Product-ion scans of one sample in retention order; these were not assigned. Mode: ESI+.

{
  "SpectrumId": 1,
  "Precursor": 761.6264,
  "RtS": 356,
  "ions": [[184.073, 207], [703.572, 999]]
}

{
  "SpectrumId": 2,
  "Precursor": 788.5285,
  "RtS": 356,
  "ions": [[184.072, 24], [203.180, 9], [361.275, 62], [603.533, 277], [647.501, 804], [730.537, 15], [788.524, 999]]
}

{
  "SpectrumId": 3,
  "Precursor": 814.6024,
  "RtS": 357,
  "ions": [[184.073, 130], [341.307, 44], [342.308, 41], [343.310, 23], [603.538, 15], [627.530, 131], [628.539, 177], [629.540, 999], [631.481, 61], [673.504, 25], [673.524, 10], [755.466, 23], [756.551, 734], [780.561, 13], [781.568, 20], [801.539, 10], [806.566, 57]]
}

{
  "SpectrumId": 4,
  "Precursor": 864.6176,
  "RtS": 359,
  "ions": [[184.074, 107], [806.565, 999], [864.618, 191]]
}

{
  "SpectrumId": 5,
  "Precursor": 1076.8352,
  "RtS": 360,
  "ions": [[542.491, 56], [666.479, 175], [667.488, 13], [725.553, 999], [726.556, 127], [1076.834, 625]]
}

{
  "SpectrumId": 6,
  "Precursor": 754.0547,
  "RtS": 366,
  "ions": [[184.073, 816], [542.486, 149], [570.510, 112], [595.466, 93], [621.478, 114], [666.481, 244], [692.493, 107], [694.505, 182], [703.571, 707], [704.573, 99], [706.534, 167], [707.538, 233], [708.543, 86], [719.455, 126], [725.553, 999], [726.558, 156], [728.512, 314], [729.522, 242], [729.585, 332], [745.467, 110], [751.570, 516], [754.046, 492]]
}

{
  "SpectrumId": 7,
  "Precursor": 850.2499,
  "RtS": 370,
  "ions": [[184.075, 60], [223.065, 48], [281.052, 69], [297.079, 38], [341.011, 109], [355.070, 394], [371.102, 270], [429.087, 134], [445.115, 188], [503.111, 60], [519.133, 57], [665.563, 32], [667.501, 33], [667.587, 33], [752.581, 38], [763.465, 42], [790.542, 33], [792.603, 32], [799.199, 36], [806.554, 50], [815.211, 102], [850.246, 999]]
}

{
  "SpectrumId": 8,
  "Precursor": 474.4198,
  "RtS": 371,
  "ions": [[59.063, 73], [145.099, 15], [151.072, 89], [191.105, 46], [307.300, 241], [307.324, 12], [416.363, 999], [439.352, 28], [439.390, 69], [457.282, 28], [457.372, 57], [474.420, 607]]
}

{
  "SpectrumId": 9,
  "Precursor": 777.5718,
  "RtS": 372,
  "ions": [[184.073, 131], [185.076, 18], [592.543, 5], [594.521, 29], [605.555, 5], [616.165, 5], [617.175, 5], [636.498, 6], [666.499, 7], [718.505, 19], [718.531, 10], [725.556, 24], [726.557, 16], [727.587, 7], [729.594, 12], [730.580, 11], [732.551, 99], [733.552, 7], [760.535, 6], [769.490, 8], [775.062, 9], [777.578, 999]]
}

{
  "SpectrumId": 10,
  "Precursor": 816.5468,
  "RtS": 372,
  "ions": [[184.073, 323], [185.076, 46], [629.550, 26], [630.553, 38], [631.557, 173], [645.482, 11], [675.525, 29], [729.589, 16], [733.557, 33], [758.566, 48], [769.497, 19], [804.547, 40], [806.567, 480], [807.569, 999], [808.572, 951], [809.579, 373], [810.587, 12]]
}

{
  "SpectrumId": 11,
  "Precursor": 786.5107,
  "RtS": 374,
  "ions": [[164.008, 13], [184.073, 82], [185.077, 7], [186.077, 6], [207.998, 13], [579.530, 13], [601.515, 9], [623.500, 38], [645.481, 191], [663.499, 12], [732.553, 7], [743.457, 111], [786.504, 999]]
}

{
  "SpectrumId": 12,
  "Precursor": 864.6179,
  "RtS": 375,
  "ions": [[184.073, 100], [806.566, 999], [864.619, 174]]
}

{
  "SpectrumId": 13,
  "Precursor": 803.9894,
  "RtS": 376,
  "ions": [[146.987, 13], [184.073, 368], [185.076, 50], [599.504, 16], [621.487, 150], [745.477, 159], [759.423, 11], [782.565, 744], [783.571, 999], [784.575, 432]]
}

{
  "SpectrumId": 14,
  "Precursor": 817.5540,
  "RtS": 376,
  "ions": [[184.074, 317], [550.319, 34], [623.499, 26], [630.554, 24], [632.577, 37], [645.483, 190], [646.484, 25], [717.585, 81], [755.532, 26], [759.557, 70], [759.585, 42], [769.474, 132], [782.558, 29], [783.573, 37], [800.544, 26], [804.523, 24], [805.544, 24], [806.561, 999], [807.569, 169], [808.561, 61], [809.570, 47], [810.593, 48]]
}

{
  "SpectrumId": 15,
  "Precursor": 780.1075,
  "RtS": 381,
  "ions": [[146.981, 27], [184.073, 447], [185.076, 65], [575.499, 56], [597.481, 254], [721.473, 328], [758.566, 622], [759.568, 999], [760.571, 546], [761.575, 39]]
}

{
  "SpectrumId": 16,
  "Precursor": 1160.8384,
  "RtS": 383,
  "ions": [[184.072, 128], [575.497, 13], [597.477, 42], [598.485, 20], [621.470, 30], [622.491, 17], [721.471, 57], [722.475, 23], [745.472, 31], [746.474, 16], [758.564, 780], [759.568, 341], [760.577, 14], [780.543, 999], [781.549, 475], [782.565, 627], [783.569, 198], [784.578, 40], [804.546, 553], [805.550, 289], [806.556, 40], [1160.831, 879]]
}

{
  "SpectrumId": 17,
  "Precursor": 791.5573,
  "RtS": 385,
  "ions": [[184.073, 76], [605.548, 62], [606.551, 632], [649.520, 50], [650.519, 719], [758.564, 148], [759.570, 50], [782.566, 159], [783.566, 136], [791.548, 999]]
}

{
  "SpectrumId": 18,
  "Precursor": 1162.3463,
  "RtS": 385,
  "ions": [[184.072, 101], [758.564, 999], [759.570, 202], [760.565, 51], [780.545, 14], [781.565, 47], [782.560, 132], [783.567, 111], [784.572, 59], [785.580, 13], [805.551, 13], [806.561, 47], [807.572, 56], [808.579, 555], [809.583, 33], [1162.336, 48]]
}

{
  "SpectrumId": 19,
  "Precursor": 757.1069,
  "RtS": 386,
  "ions": [[184.072, 999], [185.079, 90], [478.327, 89], [502.328, 27], [571.469, 21], [575.507, 107], [576.498, 36], [576.521, 22], [599.494, 54], [599.513, 44], [607.371, 15], [666.441, 15], [696.458, 24], [711.409, 16], [712.465, 40], [732.552, 111], [733.541, 67], [754.502, 33], [754.540, 41], [755.521, 49], [755.551, 41]]
}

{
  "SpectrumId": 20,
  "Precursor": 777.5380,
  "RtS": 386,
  "ions": [[184.073, 28], [419.255, 7], [443.253, 10], [478.327, 98], [479.319, 7], [490.298, 8], [502.262, 12], [502.326, 136], [503.329, 6], [521.296, 8], [575.501, 37], [575.533, 9], [576.505, 10], [592.542, 11], [637.414, 24], [637.924, 6], [649.416, 44], [664.271, 12], [737.445, 15], [758.570, 34], [775.566, 10], [777.539, 999]]
}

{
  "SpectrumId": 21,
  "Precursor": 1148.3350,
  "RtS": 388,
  "ions": [[184.074, 84], [597.490, 47], [721.471, 56], [721.496, 20], [758.567, 747], [759.570, 67], [780.547, 999], [781.554, 71], [782.551, 11], [1148.333, 363]]
}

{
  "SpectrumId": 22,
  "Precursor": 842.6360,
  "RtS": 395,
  "ions": [[184.074, 117], [657.576, 13], [784.583, 999], [842.634, 187]]
}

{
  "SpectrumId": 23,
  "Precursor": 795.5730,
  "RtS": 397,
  "ions": [[146.982, 13], [184.073, 248], [185.075, 20], [528.344, 10], [601.518, 24], [623.499, 120], [654.540, 18], [747.491, 154], [748.496, 15], [758.567, 16], [759.571, 22], [760.576, 11], [780.549, 16], [781.552, 19], [782.566, 19], [783.575, 29], [784.582, 999], [785.588, 131], [786.596, 29], [787.594, 14]]
}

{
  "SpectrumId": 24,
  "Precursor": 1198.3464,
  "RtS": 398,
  "ions": [[184.073, 36], [623.498, 60], [747.487, 91], [767.571, 30], [780.528, 32], [780.558, 60], [781.555, 33], [784.576, 212], [785.579, 80], [785.613, 31], [793.590, 65], [804.548, 67], [806.562, 781], [807.567, 188], [808.556, 52], [808.587, 89], [810.577, 36], [830.561, 132], [831.557, 43], [831.578, 31], [832.580, 45], [1198.341, 999]]
}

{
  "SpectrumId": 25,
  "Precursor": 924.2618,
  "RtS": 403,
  "ions": [[221.086, 25], [223.059, 19], [266.993, 50], [281.052, 43], [297.078, 25], [297.086, 16], [341.019, 95], [355.070, 215], [371.103, 204], [400.983, 20], [429.086, 223], [445.123, 127], [503.109, 19], [519.133, 14], [651.130, 15], [651.546, 27], [780.566, 22], [782.547, 41], [808.587, 30], [809.563, 23], [889.234, 141], [924.266, 999]]
}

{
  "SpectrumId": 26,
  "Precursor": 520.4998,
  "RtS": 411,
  "ions": [[82.068, 10], [224.230, 26], [236.236, 427], [252.273, 126], [256.262, 64], [264.269, 999], [282.270, 58], [282.294, 77], [502.498, 151], [503.317, 26]]
}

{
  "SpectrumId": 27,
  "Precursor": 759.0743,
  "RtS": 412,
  "ions": [[125.001, 23], [184.074, 999], [185.077, 100], [734.573, 36], [735.568, 26], [756.546, 42], [757.557, 26]]
}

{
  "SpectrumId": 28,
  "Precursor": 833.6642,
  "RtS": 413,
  "ions": [[184.073, 457], [185.076, 17], [466.267, 15], [650.517, 65], [734.573, 32], [760.576, 999], [774.483, 23], [774.515, 45], [810.583, 18], [810.624, 13], [815.636, 15]]
}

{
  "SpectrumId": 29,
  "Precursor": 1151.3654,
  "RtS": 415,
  "ions": [[184.074, 71], [599.501, 35], [723.491, 91], [758.592, 10], [760.582, 854], [761.586, 100], [762.620, 12], [774.611, 16], [780.544, 14], [781.562, 13], [782.564, 999], [783.566, 103], [784.557, 11], [834.600, 41], [1151.358, 349]]
}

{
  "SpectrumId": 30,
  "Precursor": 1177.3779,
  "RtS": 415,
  "ions": [[184.074, 78], [758.562, 17], [760.581, 999], [761.585, 133], [762.586, 28], [782.562, 81], [782.609, 16], [783.566, 63], [784.566, 14], [784.593, 11], [786.603, 26], [808.572, 12], [808.600, 20], [810.596, 45], [811.578, 10], [811.605, 12], [832.571, 29], [833.577, 59], [834.594, 528], [835.596, 60]]
}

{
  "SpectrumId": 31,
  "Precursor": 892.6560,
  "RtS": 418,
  "ions": [[184.074, 93], [526.327, 16], [707.593, 27], [761.574, 33], [810.583, 15], [832.564, 24], [834.593, 999], [892.651, 162]]
}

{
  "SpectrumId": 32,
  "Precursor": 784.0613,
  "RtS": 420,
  "ions": [[125.000, 27], [184.073, 999], [185.076, 51], [578.514, 13], [599.506, 16], [600.504, 21], [601.494, 14], [724.498, 26], [725.499, 17], [734.566, 14], [735.560, 12], [756.544, 26], [760.579, 29], [761.595, 15], [762.588, 19], [782.558, 12]]
}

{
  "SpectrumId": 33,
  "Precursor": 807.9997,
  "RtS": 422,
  "ions": [[125.000, 15], [146.982, 23], [184.073, 493], [185.076, 53], [524.363, 14], [603.532, 23], [625.515, 146], [749.508, 198], [786.595, 766], [786.671, 10], [787.599, 999], [788.597, 405], [805.978, 13]]
}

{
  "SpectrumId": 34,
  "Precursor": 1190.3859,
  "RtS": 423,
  "ions": [[184.073, 72], [625.510, 46], [749.504, 76], [760.581, 40], [761.590, 21], [783.569, 13], [786.596, 681], [787.594, 72], [808.579, 999], [809.576, 105], [810.588, 47], [811.596, 27], [832.561, 12], [834.589, 11], [1190.381, 379]]
}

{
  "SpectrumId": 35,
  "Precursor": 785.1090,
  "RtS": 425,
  "ions": [[124.999, 25], [184.073, 999], [185.076, 76], [600.497, 24], [625.515, 19], [723.501, 18], [724.488, 19], [749.515, 28], [750.497, 25], [760.579, 159], [761.583, 146], [782.565, 179], [783.570, 207]]
}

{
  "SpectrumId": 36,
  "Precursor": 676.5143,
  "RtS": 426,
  "ions": [[239.236, 26], [257.247, 20], [266.287, 39], [279.268, 43], [282.282, 10], [285.242, 33], [313.274, 774], [364.261, 363], [392.290, 21], [419.261, 14], [420.288, 21], [436.279, 51], [438.295, 16], [478.312, 35], [535.505, 243], [557.163, 71], [575.512, 18], [616.174, 999], [641.462, 12], [658.524, 13]]
}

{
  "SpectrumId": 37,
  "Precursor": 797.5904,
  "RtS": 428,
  "ions": [[184.074, 740], [185.077, 44], [603.533, 28], [625.519, 92], [749.508, 150], [786.598, 999], [787.601, 106]]
}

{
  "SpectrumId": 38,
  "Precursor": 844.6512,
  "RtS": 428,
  "ions": [[184.074, 113], [786.598, 999], [844.649, 197]]
}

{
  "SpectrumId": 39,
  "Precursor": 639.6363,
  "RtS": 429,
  "ions": [[88.114, 406], [224.066, 5], [252.267, 14], [264.268, 146], [282.280, 14], [516.487, 12], [516.511, 51], [534.526, 397], [552.539, 119], [566.250, 49], [622.309, 146], [639.634, 999]]
}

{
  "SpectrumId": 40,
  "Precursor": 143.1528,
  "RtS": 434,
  "ions": [[55.057, 5], [56.051, 5], [59.064, 138], [60.047, 34], [60.063, 6], [84.082, 72], [84.105, 7], [101.109, 150], [102.091, 80], [125.102, 6], [125.109, 9], [143.155, 999]]
}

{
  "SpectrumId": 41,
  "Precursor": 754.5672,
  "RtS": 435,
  "ions": [[203.180, 9], [270.229, 6], [294.316, 6], [295.315, 7], [308.304, 9], [361.274, 70], [362.277, 119], [363.279, 79], [391.312, 6], [392.291, 54], [393.295, 79], [394.296, 44], [485.284, 9], [486.293, 13], [611.545, 6], [612.546, 10], [613.552, 337], [736.544, 14], [754.565, 999]]
}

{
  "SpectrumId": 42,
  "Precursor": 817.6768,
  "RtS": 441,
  "ions": [[184.073, 338], [634.512, 10], [758.517, 85], [758.587, 17], [759.637, 999], [799.665, 14], [812.610, 28], [817.673, 897]]
}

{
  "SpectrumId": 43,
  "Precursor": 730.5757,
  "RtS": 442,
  "ions": [[184.073, 37], [265.247, 13], [295.320, 14], [307.298, 19], [308.295, 27], [337.273, 185], [338.277, 318], [339.280, 199], [340.289, 21], [391.279, 19], [392.292, 91], [393.294, 169], [394.301, 84], [428.255, 17], [461.283, 18], [462.287, 27], [571.531, 18], [587.536, 12], [588.551, 28], [589.549, 999], [712.549, 35]]
}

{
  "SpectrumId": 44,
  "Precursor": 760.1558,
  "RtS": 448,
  "ions": [[124.999, 21], [184.073, 999], [185.077, 63]]
}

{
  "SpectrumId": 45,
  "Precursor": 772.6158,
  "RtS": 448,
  "ions": [[184.073, 175], [631.562, 129], [762.596, 7], [763.602, 7], [772.614, 999]]
}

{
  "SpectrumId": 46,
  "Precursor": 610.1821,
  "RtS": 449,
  "ions": [[73.049, 9], [147.065, 24], [207.026, 8], [221.082, 70], [265.021, 6], [266.997, 58], [281.050, 68], [311.257, 146], [313.275, 38], [326.968, 20], [337.277, 23], [339.288, 160], [355.068, 482], [371.093, 15], [371.107, 13], [400.984, 65], [415.029, 22], [489.041, 10], [489.063, 12], [575.504, 330], [593.519, 68], [610.181, 999]]
}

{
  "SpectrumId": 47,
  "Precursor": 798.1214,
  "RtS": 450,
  "ions": [[184.072, 999], [185.076, 96], [605.552, 44], [627.532, 51], [650.584, 102], [656.582, 41], [725.511, 89], [726.499, 57], [748.563, 89], [751.503, 53], [751.523, 55], [762.598, 438], [762.635, 67], [774.569, 150], [784.578, 783], [785.585, 330], [785.650, 258], [786.589, 40], [786.612, 49], [788.611, 554], [789.615, 352], [790.620, 165]]
}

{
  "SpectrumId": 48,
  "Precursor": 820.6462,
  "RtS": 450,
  "ions": [[184.073, 153], [762.598, 999]]
}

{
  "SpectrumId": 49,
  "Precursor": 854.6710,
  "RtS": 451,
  "ions": [[184.072, 100], [192.136, 12], [713.575, 13], [794.624, 54], [796.614, 999], [810.596, 20], [854.667, 235]]
}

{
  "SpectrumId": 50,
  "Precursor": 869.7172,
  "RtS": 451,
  "ions": [[184.072, 188], [782.569, 23], [784.571, 14], [786.600, 36], [809.620, 11], [810.607, 13], [810.630, 11], [811.600, 279], [811.664, 999], [817.573, 17], [825.578, 13], [869.713, 141]]
}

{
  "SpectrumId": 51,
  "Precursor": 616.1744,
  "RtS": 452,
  "ions": [[498.150, 12], [557.163, 105], [616.173, 999]]
}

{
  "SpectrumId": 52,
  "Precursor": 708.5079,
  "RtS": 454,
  "ions": [[184.074, 7], [383.138, 15], [411.316, 8], [435.319, 6], [439.208, 31], [495.266, 133], [551.327, 192], [593.559, 9], [607.391, 260], [663.452, 477], [667.226, 26], [708.506, 999]]
}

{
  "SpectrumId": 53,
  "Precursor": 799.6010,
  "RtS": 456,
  "ions": [[184.073, 999], [627.534, 33], [658.584, 27], [751.520, 53], [781.660, 45], [788.613, 441], [789.615, 39], [799.591, 54]]
}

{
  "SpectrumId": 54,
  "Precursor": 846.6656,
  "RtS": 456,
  "ions": [[184.073, 104], [661.611, 10], [788.613, 999], [846.660, 253]]
}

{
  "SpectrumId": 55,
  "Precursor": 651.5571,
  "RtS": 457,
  "ions": [[59.063, 158], [264.264, 47], [339.286, 32], [356.289, 33], [534.536, 80], [601.525, 42], [633.584, 44], [634.588, 102], [651.565, 999]]
}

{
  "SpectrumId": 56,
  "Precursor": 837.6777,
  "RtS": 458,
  "ions": [[184.073, 378], [185.078, 13], [632.567, 12], [652.535, 11], [653.543, 13], [654.547, 53], [778.541, 107], [819.669, 13], [837.677, 999]]
}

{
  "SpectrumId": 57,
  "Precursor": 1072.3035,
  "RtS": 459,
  "ions": [[223.064, 13], [266.999, 19], [281.049, 38], [341.018, 40], [355.069, 162], [371.102, 155], [415.042, 9], [429.088, 91], [445.117, 77], [503.109, 58], [519.139, 9], [577.136, 14], [664.457, 15], [741.180, 8], [784.575, 8], [799.179, 8], [810.593, 19], [1021.227, 14], [1037.221, 18], [1037.267, 39], [1037.304, 36], [1072.299, 999]]
}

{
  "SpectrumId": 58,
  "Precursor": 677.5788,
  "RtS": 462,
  "ions": [[59.063, 211], [379.278, 15], [379.299, 6], [380.292, 31], [558.127, 7], [558.169, 7], [579.535, 167], [600.504, 29], [600.523, 7], [617.174, 164], [660.523, 11], [675.413, 6], [677.578, 999]]
}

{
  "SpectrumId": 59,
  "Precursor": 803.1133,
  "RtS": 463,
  "ions": [[184.072, 131], [413.267, 139], [612.568, 83], [627.536, 48], [661.557, 26], [725.496, 33], [736.563, 186], [737.569, 45], [750.465, 31], [751.524, 126], [760.537, 52], [773.658, 33], [784.573, 109], [784.598, 52], [784.662, 34], [788.592, 36], [794.584, 29], [794.631, 29], [795.630, 999], [796.636, 112], [797.639, 99], [803.113, 660]]
}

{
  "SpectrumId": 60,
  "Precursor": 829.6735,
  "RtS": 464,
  "ions": [[184.074, 124], [309.281, 19], [310.280, 12], [641.510, 8], [646.477, 18], [649.622, 7], [667.646, 13], [730.580, 8], [769.524, 50], [769.580, 6], [770.474, 30], [770.610, 8], [771.616, 23], [773.532, 7], [788.609, 7], [795.642, 9], [810.595, 8], [811.571, 6], [811.678, 18], [821.649, 32], [822.648, 28], [829.678, 999]]
}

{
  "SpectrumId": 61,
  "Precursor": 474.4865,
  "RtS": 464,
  "ions": [[88.117, 6], [89.062, 119], [107.071, 432], [275.257, 202], [289.270, 105], [369.345, 12], [391.248, 51], [439.362, 170], [457.450, 118], [457.466, 150], [457.480, 42], [474.492, 999]]
}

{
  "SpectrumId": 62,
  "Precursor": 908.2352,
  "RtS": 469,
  "ions": [[223.065, 11], [266.995, 18], [281.049, 40], [297.081, 16], [341.020, 69], [355.068, 133], [371.097, 233], [429.092, 94], [445.123, 110], [447.095, 9], [519.137, 12], [521.111, 31], [699.270, 11], [764.596, 11], [810.595, 34], [821.630, 45], [823.642, 19], [848.554, 16], [849.634, 31], [850.651, 37], [856.112, 8], [908.232, 999]]
}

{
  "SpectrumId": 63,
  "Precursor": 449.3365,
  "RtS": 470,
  "ions": [[59.063, 753], [59.086, 14], [102.128, 8], [350.337, 15], [366.206, 15], [410.303, 11], [419.308, 204], [419.812, 27], [431.418, 11], [449.334, 999]]
}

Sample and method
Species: Homo sapiens
Run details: clinical group: Sudden Infant Death Syndrome; method: positive mode; material: postmortem serum
Project: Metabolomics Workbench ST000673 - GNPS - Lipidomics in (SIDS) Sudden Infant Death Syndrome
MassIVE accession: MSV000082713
